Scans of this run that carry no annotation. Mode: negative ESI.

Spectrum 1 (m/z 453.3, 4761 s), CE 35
- ++ (5-20%): 435.2
- ++++ (50-100%): 407.3

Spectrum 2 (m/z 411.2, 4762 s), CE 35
- + (0-5%): 184.9 263.2 281.2 315.0
- ++ (5-20%): 209.1 317.6 321.4 326.9 330.7 333.4 341.6 349.3 351.5 364.2 365.1 367.8 368.7 374.3 375.2 380.2 391.5 394.4 396.4
- +++ (20-50%): 357.2 392.4 395.4
- ++++ (50-100%): 339.4 367.1 393.3

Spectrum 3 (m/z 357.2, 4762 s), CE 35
- ++ (5-20%): 343.4
- ++++ (50-100%): 341.3

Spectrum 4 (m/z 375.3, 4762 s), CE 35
- + (0-5%): 173.0 183.2 194.8 211.0 242.9 245.1 253.1 255.4 263.5 280.5 283.1 295.3 313.3 317.1 341.2 355.3 360.0
- ++ (5-20%): 239.3 329.2 330.1 331.3 337.3 343.3 359.2
- +++ (20-50%): 339.2 356.8
- ++++ (50-100%): 357.4

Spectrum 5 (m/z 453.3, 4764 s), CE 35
- ++ (5-20%): 435.1
- ++++ (50-100%): 407.3

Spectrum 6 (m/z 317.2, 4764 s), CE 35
- + (0-5%): 301.3
- ++++ (50-100%): 299.3

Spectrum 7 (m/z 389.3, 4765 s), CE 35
- + (0-5%): 143.0 157.1 171.2 185.4 203.1 205.0 219.2 325.4 353.4
- ++ (5-20%): 233.2 303.3 343.2 373.4
- +++ (20-50%): 372.3
- ++++ (50-100%): 371.3

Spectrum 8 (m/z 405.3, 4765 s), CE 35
- + (0-5%): 278.2 316.9 339.1 341.4 369.1 389.0
- ++ (5-20%): 292.8 311.0 387.6
- +++ (20-50%): 342.5 359.7 388.4
- ++++ (50-100%): 360.3

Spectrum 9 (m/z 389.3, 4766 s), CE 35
- + (0-5%): 157.1 191.2 205.1 219.0 227.2 287.1 325.3 345.5 353.3
- ++ (5-20%): 233.2 303.3 372.4 373.4
- +++ (20-50%): 343.3
- ++++ (50-100%): 371.3

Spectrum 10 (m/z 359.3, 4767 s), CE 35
- + (0-5%): 342.2
- ++ (5-20%): 343.4
- ++++ (50-100%): 341.3

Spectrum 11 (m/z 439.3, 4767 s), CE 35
- + (0-5%): 179.1 232.8 244.0 375.3 384.9
- ++ (5-20%): 153.0 241.1 255.6 321.3 325.9 339.2 355.3 356.5 357.2 377.6 395.5 396.3 402.1 403.5 404.4 409.1 416.4
- +++ (20-50%): 267.5 289.3 367.4 371.1 401.2 421.5
- ++++ (50-100%): 393.1 420.8

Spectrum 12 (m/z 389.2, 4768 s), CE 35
- + (0-5%): 187.1 191.3 205.0 219.1 233.1 289.4 297.3 328.9 353.4
- ++ (5-20%): 303.4 343.3 345.0 372.2 373.3
- ++++ (50-100%): 371.3

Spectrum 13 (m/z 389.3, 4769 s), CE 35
- + (0-5%): 219.2 229.1 233.2 317.3 353.2 361.1 374.5
- ++ (5-20%): 303.2 343.2 372.3 373.4
- ++++ (50-100%): 371.3

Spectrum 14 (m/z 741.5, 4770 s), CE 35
- + (0-5%): 535.1 691.6 695.0 710.7 723.0 724.0 731.5 741.8
- ++ (5-20%): 277.3 483.4
- ++++ (50-100%): 505.4

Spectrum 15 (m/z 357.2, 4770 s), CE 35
- + (0-5%): 343.2
- ++++ (50-100%): 341.3

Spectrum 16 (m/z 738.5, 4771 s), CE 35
- + (0-5%): 476.4 542.2 567.1 580.4 609.3 613.4 650.4 661.7 671.0 674.4 690.9 699.8 702.1 711.9
- ++ (5-20%): 458.4 513.1 576.7 693.9 719.2 720.2 720.9
- ++++ (50-100%): 279.2

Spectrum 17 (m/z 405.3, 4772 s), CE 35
- ++ (5-20%): 387.3
- +++ (20-50%): 341.3
- ++++ (50-100%): 359.3

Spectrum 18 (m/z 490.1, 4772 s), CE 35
- + (0-5%): 348.3 445.7 451.3
- ++ (5-20%): 443.5 444.3 452.2 472.1
- ++++ (50-100%): 454.3

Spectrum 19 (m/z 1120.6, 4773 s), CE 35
- ++ (5-20%): 1025.3 1084.0
- ++++ (50-100%): 1009.0 1059.7 1097.0

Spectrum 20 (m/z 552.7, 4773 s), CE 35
- + (0-5%): 219.9 220.8 251.2 368.5 462.6 481.0 495.1 508.2 524.2 535.9 552.9
- ++ (5-20%): 203.8 222.8 418.8 454.3 457.3 506.2 509.1 514.2 516.0 535.0
- +++ (20-50%): 222.0
- ++++ (50-100%): 456.3

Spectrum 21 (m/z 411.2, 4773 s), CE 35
- + (0-5%): 143.9 315.4 320.5 343.8 353.3 366.1 391.2
- ++ (5-20%): 161.1 176.6 231.0 235.0 247.1 255.3 271.3 285.1 305.0 319.2 333.4 336.7 341.6 352.4 367.6 368.2 370.9 373.3 376.0 394.3
- +++ (20-50%): 321.2 365.1 366.9 375.2 392.5 393.2 395.1
- ++++ (50-100%): 339.4 357.3

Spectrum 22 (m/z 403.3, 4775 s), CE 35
- + (0-5%): 149.0 229.2 275.1 289.3 313.3 341.3 356.5 358.6 359.5 387.4 403.1
- ++ (5-20%): 385.3
- ++++ (50-100%): 339.4 357.3

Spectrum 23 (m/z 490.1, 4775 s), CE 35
- + (0-5%): 443.2 443.8 451.8 453.3 472.5
- ++++ (50-100%): 454.2

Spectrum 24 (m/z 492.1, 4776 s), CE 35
- + (0-5%): 298.2 429.4 446.3 453.6 457.0
- ++ (5-20%): 445.5 474.2
- +++ (20-50%): 454.2 455.2
- ++++ (50-100%): 456.2

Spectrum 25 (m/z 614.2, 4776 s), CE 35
- + (0-5%): 193.1
- ++ (5-20%): 240.1 525.7 541.6 542.4 549.3 596.6 600.1
- +++ (20-50%): 297.3 386.3 546.2 569.8 576.7 586.7
- ++++ (50-100%): 551.6 556.9 568.0 577.9 595.8

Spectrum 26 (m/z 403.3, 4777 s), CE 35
- + (0-5%): 275.3 323.3 335.3 341.4 357.9 386.2 387.6
- ++ (5-20%): 309.1 384.5
- +++ (20-50%): 385.2
- ++++ (50-100%): 339.4 357.2

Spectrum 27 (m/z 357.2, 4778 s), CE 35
- + (0-5%): 199.3 213.2 215.1 227.0 229.1 243.2 257.2 262.1 283.4 297.2 311.4 313.1 315.4 342.4
- ++ (5-20%): 271.3 285.3 299.3 323.3 341.4
- ++++ (50-100%): 339.3

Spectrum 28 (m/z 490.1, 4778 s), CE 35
- + (0-5%): 424.2 428.5 447.5
- ++ (5-20%): 445.4 474.0
- +++ (20-50%): 454.3
- ++++ (50-100%): 455.8 456.4

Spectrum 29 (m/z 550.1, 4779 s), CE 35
- + (0-5%): 184.7 220.7 260.0 284.8 308.4 374.3 454.4 484.5 491.2 495.5 507.2 508.1
- ++ (5-20%): 167.0 203.9 319.6 455.3 506.4 514.3 533.5 534.8
- +++ (20-50%): 219.8 516.2 534.1
- ++++ (50-100%): 221.9 456.3

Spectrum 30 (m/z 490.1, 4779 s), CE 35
- + (0-5%): 471.7
- ++ (5-20%): 443.5
- ++++ (50-100%): 454.3

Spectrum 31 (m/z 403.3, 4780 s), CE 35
- + (0-5%): 150.9 153.0 174.9 204.8 271.4 299.5 311.0 327.4 331.0 341.1 359.4 367.2 384.3
- ++ (5-20%): 233.1 307.3 316.9
- +++ (20-50%): 385.4 387.4
- ++++ (50-100%): 339.3 357.2

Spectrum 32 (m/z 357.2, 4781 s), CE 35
- + (0-5%): 199.3 213.2 241.2 243.2 245.4 255.2 257.3 263.4 269.5 299.3 311.2 313.2 315.3 321.3 322.1 340.1
- ++ (5-20%): 271.3 285.3 323.4 341.3
- ++++ (50-100%): 339.3

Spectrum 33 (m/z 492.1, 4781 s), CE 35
- + (0-5%): 285.4 448.3 449.3 457.1 473.2
- ++ (5-20%): 445.4 446.4 474.1
- +++ (20-50%): 454.2 455.3
- ++++ (50-100%): 456.3

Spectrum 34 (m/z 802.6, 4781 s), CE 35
- + (0-5%): 411.9 575.8 705.8 741.5 758.1 783.9 793.1
- ++ (5-20%): 472.3 730.8 739.1 756.7 784.7
- ++++ (50-100%): 742.6

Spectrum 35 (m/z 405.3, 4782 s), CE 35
- + (0-5%): 279.0 313.0 346.2 347.8 349.1 358.1 361.0 370.2 389.1 390.6 391.8 402.3
- ++ (5-20%): 359.1 387.4 388.4
- +++ (20-50%): 311.0 342.4
- ++++ (50-100%): 360.2

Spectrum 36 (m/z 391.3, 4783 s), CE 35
- + (0-5%): 289.0 304.3 305.2 323.2 337.3 375.7 383.4
- ++ (5-20%): 372.6 374.6
- +++ (20-50%): 327.4 373.3
- ++++ (50-100%): 345.3

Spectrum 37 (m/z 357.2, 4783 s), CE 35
- + (0-5%): 201.2 215.2 229.1 241.1 243.3 255.3 257.3 283.4 285.3 297.1 311.0 315.2 321.7
- ++ (5-20%): 271.2 299.3 323.2 341.3
- ++++ (50-100%): 339.4

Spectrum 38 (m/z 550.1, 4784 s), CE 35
- + (0-5%): 169.1 281.9 335.1 353.2 483.8 506.3 507.1 535.4 537.6
- ++ (5-20%): 219.8 405.2 454.4 508.4 514.3 515.6 516.2 534.1
- +++ (20-50%): 204.0
- ++++ (50-100%): 221.8 456.2

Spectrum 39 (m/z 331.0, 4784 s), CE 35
- + (0-5%): 234.9 312.5 315.3
- ++ (5-20%): 285.1
- ++++ (50-100%): 313.3

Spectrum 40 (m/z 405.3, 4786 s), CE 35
- + (0-5%): 325.5
- ++ (5-20%): 311.1 329.5 361.1
- +++ (20-50%): 343.4
- ++++ (50-100%): 389.4

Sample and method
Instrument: LTQ-FT (Thermo Fisher Scientific)
Run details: blank or medium control
Dataset: LC-MS analysis of parsley
